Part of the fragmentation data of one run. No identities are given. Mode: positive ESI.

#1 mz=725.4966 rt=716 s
**≤ 15 %** 117.0919,351.2288,380.2522,447.2825,525.3597,679.4757
**> 15 %** 725.4947

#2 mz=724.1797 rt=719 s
**> 15 %** 175.1333,380.2480,389.2557,409.2693,467.3111,496.3441,505.3366,525.3521,563.3771,679.4655

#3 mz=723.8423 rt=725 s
**> 15 %** 337.1054,389.2576,409.2674,438.2857,447.2991,467.3087,496.8330,525.3516

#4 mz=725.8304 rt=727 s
**≤ 15 %** 438.2862,438.7981,447.2957,467.3046,496.3326,505.3386,525.8594,554.3690,679.4628
**> 15 %** 725.8319

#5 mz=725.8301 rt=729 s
**≤ 15 %** 226.9526,252.8801,320.8648,380.2425,438.2916,467.3099,467.8164,525.3553,679.4583
**> 15 %** 725.8325

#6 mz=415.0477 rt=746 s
**≤ 15 %** 150.0634,150.9834,168.9939,195.0118,212.9844,265.0142
**> 15 %** 105.0335,149.0592,239.0001,283.0256

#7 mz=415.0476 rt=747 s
**≤ 15 %** 150.0636,150.9829,195.0102,212.9845,230.9954,265.0146
**> 15 %** 105.0343,149.0597,239.0014,283.0255

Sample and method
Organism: Homo sapiens
Mass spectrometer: maXis
Preparation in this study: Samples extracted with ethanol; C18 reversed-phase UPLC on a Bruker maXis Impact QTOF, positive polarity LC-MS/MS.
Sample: method: C18 RP-UPLC maXis Impact positive mode; clinical group: healthy late preterm infant; material: skin swab
Accession: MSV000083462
